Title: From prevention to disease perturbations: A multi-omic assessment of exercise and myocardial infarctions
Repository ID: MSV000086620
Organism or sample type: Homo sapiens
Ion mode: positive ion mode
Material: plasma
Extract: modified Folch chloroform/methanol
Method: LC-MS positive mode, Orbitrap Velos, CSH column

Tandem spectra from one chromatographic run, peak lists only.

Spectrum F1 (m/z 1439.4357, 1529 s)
m/z | RA
760.527 | 0.53
1106.991 | 0.51
1253.934 | 0.42
1263.308 | 0.63
1279.615 | 0.53
1284.033 | 0.47
1285.612 | 0.95
1354.360 | 0.66
1364.750 | 0.43
1372.103 | 0.73
1373.260 | 0.74
1379.363 | 0.69
1380.998 | 0.62
1389.139 | 0.70
1394.122 | 1.00
1421.082 | 0.73
1421.894 | 0.54
1431.378 | 0.79

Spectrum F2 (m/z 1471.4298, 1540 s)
m/z | RA
830.325 | 0.01
904.334 | 0.02
905.092 | 0.02
977.235 | 0.02
978.302 | 0.03
979.337 | 0.02
1052.031 | 0.02
1053.328 | 0.02
1126.235 | 0.04
1127.325 | 0.04
1199.109 | 0.04
1200.310 | 0.09
1201.263 | 0.13
1408.523 | 0.02
1420.677 | 0.08
1421.687 | 0.18
1422.499 | 0.83
1423.308 | 1.00

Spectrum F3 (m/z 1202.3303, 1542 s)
m/z | RA
250.972 | 0.03
265.038 | 0.05
266.929 | 0.09
281.016 | 0.41
298.974 | 0.05
324.941 | 0.12
327.008 | 0.06
341.001 | 0.38
355.049 | 0.72
359.046 | 0.06
369.189 | 0.04
415.001 | 0.13
429.014 | 1.00
503.045 | 0.56
577.074 | 0.03
1169.315 | 0.04
1183.960 | 0.03
1185.104 | 0.09

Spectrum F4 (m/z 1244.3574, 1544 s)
m/z | RA
804.584 | 0.12
897.613 | 0.09
922.123 | 0.07
930.515 | 0.09
1112.820 | 0.24
1115.523 | 0.14
1129.068 | 0.10
1153.867 | 0.10
1161.112 | 0.09
1177.791 | 0.19
1207.060 | 0.32
1208.079 | 0.12
1209.121 | 0.12
1211.108 | 0.15
1211.891 | 0.20
1219.937 | 0.10
1227.056 | 1.00
1228.028 | 0.65

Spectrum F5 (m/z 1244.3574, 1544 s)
m/z | RA
923.858 | 0.10
957.945 | 0.20
964.809 | 0.09
1114.805 | 0.13
1128.352 | 0.13
1158.890 | 0.22
1184.272 | 0.17
1186.592 | 0.13
1192.759 | 0.16
1201.971 | 0.11
1205.147 | 0.24
1207.840 | 0.15
1208.669 | 0.32
1209.794 | 0.28
1212.921 | 0.10
1214.038 | 0.10
1225.943 | 1.00
1226.979 | 0.63

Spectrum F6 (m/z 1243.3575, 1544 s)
m/z | RA
535.932 | 0.06
749.786 | 0.07
767.444 | 0.06
909.578 | 0.07
1007.852 | 0.11
1068.741 | 0.06
1092.927 | 0.06
1103.929 | 0.06
1110.681 | 0.05
1111.914 | 0.07
1125.711 | 0.07
1152.940 | 0.05
1165.040 | 0.05
1192.038 | 0.14
1207.969 | 0.07
1214.511 | 0.21
1224.923 | 0.63
1225.846 | 1.00

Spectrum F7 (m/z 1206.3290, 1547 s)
m/z | RA
281.019 | 0.66
281.993 | 0.49
283.131 | 0.47
326.943 | 0.31
327.992 | 0.21
340.948 | 0.33
343.153 | 0.47
355.122 | 0.81
356.104 | 0.55
357.072 | 0.81
358.171 | 0.20
429.034 | 1.00
430.107 | 0.64
431.111 | 0.88
432.120 | 0.52
503.116 | 0.42
504.112 | 0.38
505.074 | 0.51

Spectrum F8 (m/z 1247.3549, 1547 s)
m/z | RA
753.738 | 0.35
898.768 | 0.71
899.864 | 0.42
911.832 | 0.22
1002.019 | 0.32
1075.789 | 0.28
1207.125 | 0.37
1210.785 | 1.00
1212.131 | 0.97
1213.069 | 0.31
1214.139 | 0.37
1216.663 | 0.61
1217.513 | 0.60
1226.979 | 0.24
1228.492 | 0.65
1229.214 | 0.44
1230.070 | 0.98
1238.876 | 0.28

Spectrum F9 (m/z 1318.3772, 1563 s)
m/z | RA
551.658 | 0.16
733.963 | 0.15
1054.790 | 0.35
1143.966 | 0.14
1189.058 | 0.10
1208.973 | 0.24
1260.090 | 0.18
1260.844 | 0.14
1261.982 | 0.15
1267.057 | 0.29
1268.069 | 0.21
1269.224 | 0.24
1269.835 | 0.35
1270.886 | 0.39
1271.839 | 0.23
1282.906 | 0.09
1300.728 | 0.39
1302.228 | 1.00

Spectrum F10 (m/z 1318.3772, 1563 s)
m/z | RA
560.790 | 0.44
884.006 | 0.62
933.686 | 0.37
1096.922 | 0.30
1148.684 | 0.32
1253.218 | 0.24
1256.292 | 0.46
1259.599 | 0.67
1269.130 | 1.00
1273.368 | 0.17
1279.524 | 0.50
1282.214 | 0.64
1299.976 | 0.70
1301.148 | 0.21
1302.101 | 0.46

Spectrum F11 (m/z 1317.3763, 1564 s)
m/z | RA
783.965 | 0.11
837.956 | 0.10
871.328 | 0.17
923.789 | 0.18
944.966 | 0.11
1227.783 | 0.18
1228.708 | 0.16
1256.854 | 0.30
1268.106 | 0.12
1269.233 | 0.11
1272.140 | 0.28
1280.319 | 0.16
1286.896 | 0.10
1296.974 | 0.24
1298.034 | 0.13
1299.148 | 0.92
1300.048 | 1.00
1308.981 | 0.22

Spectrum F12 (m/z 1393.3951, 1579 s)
m/z | RA
758.671 | 1.00
835.837 | 0.13
1224.378 | 0.72
1275.940 | 0.14
1286.346 | 0.38
1324.941 | 0.23
1326.094 | 0.33
1328.408 | 0.45
1340.737 | 0.43
1343.728 | 0.52
1356.104 | 0.49
1359.339 | 0.50
1363.957 | 0.52
1364.872 | 0.96
1372.099 | 0.50
1374.863 | 0.96
1375.827 | 0.45
1386.044 | 0.17

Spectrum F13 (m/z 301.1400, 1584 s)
m/z | RA
145.031 | 0.18
157.180 | 0.28
171.070 | 0.53
172.114 | 0.19
181.161 | 0.10
197.132 | 0.22
199.188 | 0.10
201.134 | 0.30
202.205 | 0.10
208.197 | 0.15
240.273 | 0.53
241.306 | 0.11
243.275 | 0.09
245.108 | 0.99
258.103 | 0.11
273.318 | 0.52
283.308 | 1.00
284.271 | 0.14

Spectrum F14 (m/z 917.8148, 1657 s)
m/z | RA
577.621 | 0.13
578.582 | 0.13
611.518 | 0.17
613.479 | 1.00
615.532 | 0.09
625.548 | 0.18
634.452 | 0.18
635.462 | 0.81
639.546 | 0.14
647.475 | 0.79
648.510 | 0.10
649.636 | 0.22
661.423 | 0.49
664.599 | 0.09
857.522 | 0.10
898.783 | 0.14
899.873 | 0.16
900.671 | 0.17

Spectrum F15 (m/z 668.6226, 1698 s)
m/z | RA
175.198 | 0.02
203.100 | 0.01
205.187 | 0.02
233.194 | 0.02
234.185 | 0.02
249.183 | 0.01
274.203 | 0.02
283.216 | 0.01
285.350 | 0.05
288.252 | 0.02
311.376 | 0.04
361.980 | 0.02
369.305 | 0.41
370.298 | 1.00
371.305 | 0.75
650.492 | 0.02
651.500 | 0.09
660.512 | 0.03

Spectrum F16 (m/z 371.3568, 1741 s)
m/z | RA
135.158 | 0.38
147.141 | 0.34
149.167 | 0.29
161.165 | 0.39
162.154 | 0.35
190.180 | 0.30
204.192 | 0.38
215.160 | 0.29
216.172 | 0.38
230.200 | 0.33
234.206 | 0.38
243.203 | 0.50
244.201 | 1.00
258.218 | 0.62
259.218 | 0.30
260.220 | 0.72
274.231 | 0.55
288.243 | 0.61

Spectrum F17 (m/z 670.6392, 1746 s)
m/z | RA
283.294 | 0.21
284.257 | 0.12
287.036 | 0.11
303.207 | 1.00
369.254 | 0.32
370.379 | 0.56
371.386 | 0.71
397.380 | 0.09
414.241 | 0.12
425.255 | 0.09
610.356 | 0.11
611.363 | 0.11
624.407 | 0.20
635.477 | 0.20
652.604 | 0.48
653.477 | 0.84
654.121 | 0.12
661.686 | 0.18

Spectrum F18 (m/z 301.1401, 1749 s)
m/z | RA
123.161 | 0.21
147.130 | 0.28
161.152 | 0.30
163.135 | 0.15
171.118 | 0.10
175.197 | 0.64
177.189 | 0.14
189.158 | 1.00
203.204 | 0.27
204.155 | 0.18
205.229 | 0.59
230.276 | 0.13
231.221 | 0.32
240.073 | 0.18
244.258 | 0.12
245.264 | 0.77
259.273 | 0.14
283.193 | 0.23

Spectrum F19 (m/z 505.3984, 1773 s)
m/z | RA
253.043 | 0.25
267.001 | 0.15
329.218 | 0.21
377.189 | 0.24
386.091 | 0.18
393.069 | 0.18
411.368 | 0.18
423.036 | 0.17
445.135 | 0.55
446.534 | 0.27
447.170 | 0.43
463.005 | 0.15
470.226 | 0.15
486.304 | 0.16
487.358 | 1.00
488.366 | 0.55
496.816 | 0.89
497.497 | 0.34

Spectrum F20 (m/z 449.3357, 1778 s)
m/z | RA
99.065 | 0.22
141.041 | 0.99
142.070 | 0.74
143.120 | 0.23
288.988 | 0.33
290.077 | 0.83
291.114 | 1.00
292.989 | 0.11
307.222 | 0.10
308.192 | 0.30
309.253 | 0.38
349.124 | 0.12
389.142 | 0.17
390.892 | 0.19
393.028 | 0.35
407.148 | 0.09
413.205 | 0.09
431.218 | 0.29

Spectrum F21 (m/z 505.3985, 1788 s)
m/z | RA
253.090 | 0.05
266.863 | 0.06
281.199 | 0.10
329.309 | 0.11
355.123 | 0.06
363.194 | 0.10
386.898 | 0.06
389.207 | 0.06
420.840 | 0.07
445.192 | 0.33
447.229 | 0.18
455.769 | 0.06
463.048 | 0.13
469.535 | 0.05
486.803 | 0.23
487.561 | 0.38
488.283 | 0.19
497.037 | 1.00

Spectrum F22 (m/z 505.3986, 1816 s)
m/z | RA
227.135 | 0.08
253.086 | 0.10
267.136 | 0.10
321.280 | 0.10
329.365 | 0.08
389.243 | 0.14
393.355 | 0.09
419.997 | 0.09
420.861 | 0.09
423.181 | 0.11
445.258 | 0.25
446.821 | 0.34
463.248 | 0.10
469.379 | 0.10
486.824 | 0.11
487.491 | 0.39
488.341 | 0.10
496.960 | 1.00

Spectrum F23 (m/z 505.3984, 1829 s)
m/z | RA
252.973 | 0.17
329.267 | 0.18
375.217 | 0.13
389.071 | 0.18
390.171 | 0.09
419.996 | 0.17
422.973 | 0.10
445.273 | 0.20
446.216 | 0.15
447.248 | 0.41
448.128 | 0.10
469.264 | 0.20
475.744 | 0.12
486.842 | 0.31
487.562 | 0.50
488.291 | 0.21
496.246 | 0.14
497.061 | 1.00

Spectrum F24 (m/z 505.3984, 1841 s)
m/z | RA
253.093 | 0.26
309.098 | 0.18
329.249 | 0.21
389.130 | 0.14
393.028 | 0.14
420.063 | 0.17
429.140 | 0.13
445.119 | 0.61
446.280 | 0.28
447.223 | 0.56
448.056 | 0.15
462.224 | 0.26
482.871 | 0.12
486.738 | 0.22
487.399 | 0.75
488.288 | 0.38
496.758 | 1.00
497.436 | 0.69

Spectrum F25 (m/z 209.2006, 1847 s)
m/z | RA
139.119 | 0.22
149.026 | 1.00
167.062 | 0.44
168.065 | 0.01
191.026 | 0.74
192.085 | 0.01

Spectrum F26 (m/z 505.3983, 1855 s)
m/z | RA
252.941 | 0.11
349.158 | 0.08
385.048 | 0.08
386.981 | 0.16
388.014 | 0.12
399.852 | 0.09
419.862 | 0.11
429.088 | 0.08
442.307 | 0.09
445.176 | 0.32
446.017 | 0.13
447.154 | 0.54
448.090 | 0.14
463.023 | 0.10
469.295 | 0.21
487.441 | 0.72
495.717 | 0.11
496.955 | 1.00

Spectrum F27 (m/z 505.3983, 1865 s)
m/z | RA
253.056 | 0.12
268.994 | 0.08
329.240 | 0.18
349.309 | 0.11
355.336 | 0.10
386.923 | 0.14
393.256 | 0.09
411.395 | 0.11
419.360 | 0.14
420.095 | 0.13
429.191 | 0.13
445.135 | 0.43
447.018 | 0.50
468.790 | 0.10
487.427 | 0.77
488.458 | 0.34
496.891 | 1.00
505.403 | 0.60

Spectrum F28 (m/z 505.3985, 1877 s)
m/z | RA
123.075 | 0.10
244.999 | 0.10
253.030 | 0.23
268.969 | 0.10
329.298 | 0.11
365.170 | 0.11
393.135 | 0.25
417.012 | 0.13
419.676 | 0.27
420.689 | 0.15
429.119 | 0.14
445.181 | 0.47
446.158 | 0.09
447.198 | 0.60
469.268 | 0.10
487.332 | 0.62
488.299 | 0.37
497.001 | 1.00

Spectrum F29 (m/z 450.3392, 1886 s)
m/z | RA
192.971 | 0.39
195.007 | 0.42
211.001 | 0.49
214.913 | 0.37
233.980 | 0.46
249.297 | 0.40
266.788 | 0.38
289.047 | 0.54
290.046 | 1.00
326.930 | 0.38
333.837 | 0.39
335.037 | 0.42
386.995 | 0.40

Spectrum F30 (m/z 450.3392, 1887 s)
m/z | RA
85.116 | 0.24
290.053 | 0.22
291.165 | 0.42
292.162 | 0.28
293.875 | 0.17
309.301 | 0.18
311.045 | 0.25
334.056 | 0.24
337.165 | 0.24
364.869 | 0.27
374.902 | 0.21
390.233 | 0.47
391.279 | 0.80
392.311 | 0.28
394.128 | 0.19
406.498 | 0.17
432.371 | 1.00
433.368 | 0.25

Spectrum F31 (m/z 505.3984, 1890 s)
m/z | RA
253.003 | 0.10
329.262 | 0.12
341.366 | 0.09
365.087 | 0.13
386.980 | 0.07
419.808 | 0.11
420.884 | 0.24
423.009 | 0.17
444.927 | 0.22
446.445 | 0.32
447.155 | 0.20
447.887 | 0.09
462.933 | 0.16
468.243 | 0.07
486.662 | 0.16
487.495 | 0.37
488.399 | 0.14
496.935 | 1.00

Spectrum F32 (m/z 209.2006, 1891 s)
m/z | RA
139.126 | 0.21
149.030 | 1.00
152.200 | 0.02
153.198 | 0.02
167.069 | 0.50
167.959 | 0.02
182.223 | 0.20
191.025 | 0.85

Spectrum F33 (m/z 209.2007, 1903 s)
m/z | RA
59.088 | 0.01
100.130 | 0.05
139.167 | 0.19
148.988 | 1.00
152.091 | 0.02
153.166 | 0.04
166.931 | 0.53
182.218 | 0.20
190.017 | 0.02
190.990 | 0.79

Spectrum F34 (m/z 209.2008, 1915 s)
m/z | RA
139.098 | 0.21
149.011 | 1.00
152.196 | 0.02
167.027 | 0.46
168.164 | 0.01
182.211 | 0.24
190.995 | 0.78

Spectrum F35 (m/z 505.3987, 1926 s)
m/z | RA
266.206 | 0.11
329.282 | 0.17
377.058 | 0.17
387.949 | 0.10
393.017 | 0.19
419.961 | 0.14
421.037 | 0.16
445.092 | 0.53
447.164 | 0.32
448.121 | 0.12
463.121 | 0.14
467.682 | 0.10
469.203 | 0.23
486.732 | 0.18
487.418 | 0.90
488.506 | 0.30
496.779 | 1.00
497.473 | 0.34

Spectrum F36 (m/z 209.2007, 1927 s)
m/z | RA
139.071 | 0.21
149.027 | 1.00
153.164 | 0.03
166.939 | 0.54
182.216 | 0.23
191.081 | 0.74
192.069 | 0.01

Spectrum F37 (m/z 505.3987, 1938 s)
m/z | RA
253.005 | 0.27
384.426 | 0.12
386.693 | 0.27
387.350 | 0.26
389.098 | 0.21
419.991 | 0.15
421.008 | 0.16
429.180 | 0.12
445.037 | 0.21
446.083 | 0.22
447.114 | 0.61
448.026 | 0.17
463.113 | 0.20
469.205 | 0.22
487.364 | 0.93
488.248 | 0.25
496.847 | 1.00
497.557 | 0.20

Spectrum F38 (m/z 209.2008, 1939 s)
m/z | RA
69.076 | 0.01
100.137 | 0.07
139.159 | 0.22
149.027 | 1.00
152.192 | 0.02
153.161 | 0.04
167.052 | 0.47
182.208 | 0.21
191.013 | 0.75

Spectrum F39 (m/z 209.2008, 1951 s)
m/z | RA
59.028 | 0.01
100.103 | 0.05
139.088 | 0.20
149.029 | 1.00
152.168 | 0.02
153.165 | 0.04
167.030 | 0.50
167.952 | 0.01
182.178 | 0.23
191.012 | 0.73

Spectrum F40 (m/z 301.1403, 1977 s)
m/z | RA
153.129 | 0.02
162.984 | 0.03
171.044 | 0.12
185.139 | 0.03
199.962 | 0.02
213.059 | 0.09
215.212 | 0.08
227.283 | 0.05
241.120 | 0.11
243.072 | 0.11
245.133 | 1.00
254.312 | 0.17
268.929 | 0.08
283.239 | 0.20

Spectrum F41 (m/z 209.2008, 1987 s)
m/z | RA
69.102 | 0.01
139.093 | 0.25
149.007 | 1.00
167.092 | 0.57
182.205 | 0.23
189.123 | 0.01
191.025 | 0.84

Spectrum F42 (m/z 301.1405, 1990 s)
m/z | RA
143.147 | 0.05
164.132 | 0.08
170.990 | 0.17
179.216 | 0.09
189.006 | 0.30
195.217 | 0.05
226.193 | 0.05
226.949 | 0.13
240.106 | 0.24
241.221 | 0.12
243.011 | 0.36
245.054 | 1.00
254.173 | 0.10
259.119 | 0.06
268.083 | 0.09
273.055 | 0.09
282.186 | 0.07
283.227 | 0.19

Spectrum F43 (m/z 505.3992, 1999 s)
m/z | RA
253.069 | 0.21
329.258 | 0.11
331.207 | 0.12
363.102 | 0.11
386.978 | 0.18
420.036 | 0.22
421.092 | 0.11
427.243 | 0.09
445.143 | 0.76
446.255 | 0.20
447.118 | 0.58
447.750 | 0.14
452.841 | 0.17
463.235 | 0.13
487.259 | 1.00
488.285 | 0.36
496.834 | 0.95
497.458 | 0.39

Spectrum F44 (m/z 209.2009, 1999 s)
m/z | RA
69.063 | 0.01
139.144 | 0.22
149.004 | 1.00
167.046 | 0.43
167.977 | 0.01
181.146 | 0.01
182.207 | 0.21
191.059 | 0.74

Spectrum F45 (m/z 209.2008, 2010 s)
m/z | RA
59.016 | 0.01
139.110 | 0.21
149.021 | 1.00
153.182 | 0.03
167.037 | 0.51
168.046 | 0.01
182.159 | 0.22
190.982 | 0.83
191.949 | 0.01

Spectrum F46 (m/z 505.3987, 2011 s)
m/z | RA
253.096 | 0.20
331.280 | 0.13
387.170 | 0.31
405.423 | 0.15
411.302 | 0.17
419.977 | 0.23
420.855 | 0.13
422.662 | 0.13
445.229 | 0.29
446.468 | 0.22
447.192 | 0.34
448.250 | 0.11
469.137 | 0.20
470.132 | 0.12
487.336 | 0.94
488.152 | 0.32
489.099 | 0.16
496.955 | 1.00

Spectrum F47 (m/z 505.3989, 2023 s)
m/z | RA
150.836 | 0.10
277.196 | 0.11
329.258 | 0.13
331.308 | 0.10
383.268 | 0.10
387.371 | 0.13
388.978 | 0.11
419.929 | 0.23
429.428 | 0.14
445.389 | 0.12
446.506 | 0.14
447.165 | 0.49
448.151 | 0.13
461.097 | 0.13
487.522 | 0.84
488.572 | 0.25
496.895 | 1.00
497.560 | 0.32

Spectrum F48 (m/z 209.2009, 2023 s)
m/z | RA
100.096 | 0.06
126.073 | 0.01
139.132 | 0.26
149.025 | 1.00
152.074 | 0.02
153.154 | 0.03
167.044 | 0.47
167.982 | 0.02
182.228 | 0.24
189.101 | 0.01
190.986 | 0.84

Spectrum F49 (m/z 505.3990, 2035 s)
m/z | RA
253.036 | 0.17
329.284 | 0.19
371.171 | 0.09
386.884 | 0.10
388.062 | 0.13
393.207 | 0.10
420.341 | 0.09
444.981 | 0.20
446.722 | 0.09
447.480 | 0.29
462.983 | 0.14
469.231 | 0.11
486.712 | 0.17
487.393 | 0.70
488.463 | 0.25
496.788 | 0.98
497.436 | 0.23
505.400 | 1.00

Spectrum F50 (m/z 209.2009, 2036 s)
m/z | RA
69.100 | 0.02
139.081 | 0.28
149.013 | 1.00
149.813 | 0.01
152.194 | 0.02
153.151 | 0.04
166.983 | 0.47
182.163 | 0.28
191.038 | 0.91

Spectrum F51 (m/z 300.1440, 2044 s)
m/z | RA
163.864 | 0.09
224.013 | 0.08
239.978 | 1.00
241.132 | 0.23
253.944 | 0.07
257.287 | 0.12
258.179 | 0.07
265.325 | 0.18
277.029 | 0.13
283.252 | 0.13
